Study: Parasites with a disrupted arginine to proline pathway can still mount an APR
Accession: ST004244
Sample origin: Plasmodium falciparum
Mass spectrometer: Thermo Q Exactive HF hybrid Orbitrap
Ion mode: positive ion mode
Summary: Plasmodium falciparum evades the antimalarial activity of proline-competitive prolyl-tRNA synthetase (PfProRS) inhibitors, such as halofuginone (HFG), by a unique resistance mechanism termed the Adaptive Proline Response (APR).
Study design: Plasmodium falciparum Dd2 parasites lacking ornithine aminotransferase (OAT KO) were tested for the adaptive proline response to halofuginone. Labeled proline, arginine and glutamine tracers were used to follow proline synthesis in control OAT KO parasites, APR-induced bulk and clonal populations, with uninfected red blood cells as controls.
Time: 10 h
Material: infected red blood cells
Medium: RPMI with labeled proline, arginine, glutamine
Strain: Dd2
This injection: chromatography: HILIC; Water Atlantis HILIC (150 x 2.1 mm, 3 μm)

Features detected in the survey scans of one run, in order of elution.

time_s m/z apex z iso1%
215 196.169 3.2e6 - -
215 118.065 5.9e5 - -
215 153.077 5.1e5 - -
216 100.075 3.1e6 - -
216 74.096 3.7e5 - -
217 158.027 1.4e6 - -
217 141.000 5.1e5 - -
217 196.169 3.3e6 - -
217 195.087 1.3e6 - -
218 102.128 6.5e5 - -
218 196.169 3.1e6 - -
218 102.128 5.9e5 - -
219 227.175 7.5e5 - -
219 118.065 6.4e5 - -
219 674.133 6.3e5 - -
220 195.087 1.4e6 - -
220 102.128 7.2e5 - -
222 100.075 3.1e6 - -
222 196.169 3.0e6 - -
223 196.169 3.1e6 - -
223 102.128 7.4e5 - -
223 118.065 6.2e5 - -
223 153.077 5.5e5 - -
223 187.225 1.0e6 - -
223 74.096 4.2e5 - -
224 216.085 8.4e5 - -
224 158.027 1.6e6 - -
224 102.128 6.6e5 - -
225 141.000 6.2e5 - -
226 158.027 1.2e6 - -
226 102.128 6.3e5 - -
226 141.000 4.7e5 - -
227 196.169 3.1e6 - -
228 74.096 3.8e5 - -
229 153.077 5.3e5 - -
230 196.169 3.2e6 1 1
230 100.075 3.3e6 - -
230 195.087 1.5e6 - -
230 250.987 1.2e6 - -
230 647.193 4.2e5 - -
230 125.091 1.3e6 - -
231 158.027 1.1e6 - -
231 187.225 9.1e5 - -
231 196.169 3.1e6 - -
231 102.128 6.2e5 - -
232 100.075 2.8e6 - -
232 100.075 3.2e6 - -
232 158.027 1.3e6 - -
233 100.075 3.1e6 - -
233 123.055 1.4e6 - -
233 673.694 8.7e5 2 82
233 647.695 4.0e5 - -
233 668.147 1.6e6 1 38
233 250.987 1.3e6 - -
233 721.150 8.8e5 1 43
234 118.065 5.9e5 - -
234 141.000 4.3e5 - -
234 102.128 5.2e5 - -
234 670.143 4.4e5 - -
235 187.225 1.1e6 - -
236 123.055 2.2e6 - -
236 151.096 3.9e5 - -
236 153.077 4.8e5 - -
237 187.225 1.2e6 - -
237 158.027 1.2e6 - -
238 196.169 2.9e6 - -
238 123.055 2.0e6 - -
238 632.170 1.5e6 1 38
238 685.173 1.1e6 1 41
238 199.188 5.9e5 - -
238 118.065 5.4e5 - -
239 196.169 3.0e6 - -
239 123.055 2.3e6 1 6
239 100.075 3.1e6 - -
240 692.227 9.6e5 1 44
240 719.134 7.1e5 1 44
240 667.136 5.4e5 - -
240 141.000 4.3e5 - -
240 745.231 7.0e5 1 46
241 151.096 1.1e6 - -
241 100.075 3.0e6 - -
241 158.027 1.3e6 - -
241 118.065 5.4e5 - -
242 666.131 1.2e6 - -
242 158.027 1.2e6 - -
242 114.091 2.6e6 - -
243 196.169 3.0e6 - -
243 100.076 2.9e6 - -
243 195.088 1.3e6 - -
243 153.077 4.9e5 - -
243 250.987 1.5e6 - -
243 151.096 1.4e6 - -
243 177.043 3.8e5 - -
245 158.027 1.2e6 - -
245 153.077 4.4e5 - -
245 151.096 1.3e6 - -
247 666.688 4.0e5 1 53
247 118.065 5.1e5 - -
247 158.027 1.2e6 - -
248 196.169 3.0e6 - -
248 100.075 2.9e6 - -
249 158.027 1.4e6 - -
249 196.169 2.9e6 - -
249 187.225 1.9e6 - -
249 195.088 1.1e6 - -
249 199.188 5.6e5 - -
250 158.027 1.2e6 - -
250 118.065 5.4e5 - -
250 100.075 2.9e6 - -
250 250.987 1.5e6 - -
251 196.169 2.8e6 - -
251 179.040 4.2e5 - -
251 177.043 4.0e5 - -
251 158.027 1.3e6 - -
251 139.050 6.8e5 - -
251 141.000 5.2e5 - -
252 114.091 1.1e6 - -
252 279.093 1.1e6 - -
252 196.169 2.9e6 - -
252 139.050 7.9e5 - -
253 199.188 5.6e5 - -
254 121.040 5.4e5 - -
254 664.196 4.9e5 - -
255 158.027 1.3e6 - -
255 139.050 9.2e5 1 7
255 671.158 1.2e6 1 35
255 177.043 5.2e5 - -
255 102.128 4.0e5 - -
255 118.065 5.8e5 - -
255 144.081 3.9e5 - -
256 121.040 5.0e5 - -
256 618.154 2.4e6 1 38
256 654.131 1.9e6 - -
257 195.123 4.7e5 - -
257 139.050 7.4e5 - -
257 656.127 5.2e5 1 44
257 144.081 4.5e5 1 11
257 664.160 2.6e6 - -
257 717.163 1.5e6 1 40
257 700.136 9.1e5 - -
257 655.135 6.9e5 - -
257 158.027 1.4e6 - -
257 114.091 7.3e5 - -
257 141.000 5.2e5 - -
258 196.169 2.9e6 - -
258 665.163 1.0e6 - -
258 186.224 4.2e5 - -
258 701.139 3.8e5 - -
259 158.027 1.5e6 - -
259 118.065 6.5e5 - -
259 202.216 3.7e5 - -
260 158.027 1.6e6 - -
260 141.000 5.9e5 - -
260 100.075 2.8e6 - -
260 196.169 2.7e6 - -
260 179.040 6.2e5 - -
260 118.065 6.8e5 - -
260 177.043 6.3e5 - -
261 195.088 7.2e5 - -
262 298.096 9.9e5 - -
262 195.123 2.4e6 - -
262 114.091 6.1e5 - -
262 118.065 6.7e5 - -
263 100.075 2.7e6 - -
263 703.183 1.9e6 1 36
263 686.156 4.0e5 - -
264 100.075 2.7e6 - -
264 118.065 7.6e5 - -
264 141.000 6.0e5 - -
264 705.179 4.9e5 1 42
264 177.043 5.2e5 - -
265 195.123 2.9e6 1 8
265 100.075 2.7e6 - -
265 648.165 5.2e5 - -
265 684.141 3.7e5 1 56
265 158.027 1.9e6 - -
265 314.091 1.6e6 - -
266 158.027 1.9e6 - -
266 118.065 7.9e5 - -
266 298.096 2.6e6 - -
266 100.075 2.7e6 - -
266 196.169 2.7e6 - -
266 195.088 6.2e5 - -
267 100.075 2.5e6 - -
267 102.128 3.8e5 - -
268 158.027 2.3e6 - -
268 100.075 3.0e6 - -
268 196.169 2.8e6 1 1
269 202.216 5.5e5 - -
269 130.159 1.7e6 - -
269 177.043 5.4e5 - -
269 118.065 9.0e5 - -
269 141.000 8.3e5 - -
270 158.027 2.6e6 - -
270 216.085 1.2e6 - -
270 100.075 2.8e6 - -
271 118.065 9.9e5 - -
271 202.216 6.0e5 - -
272 114.091 4.2e5 - -
272 177.043 5.4e5 - -
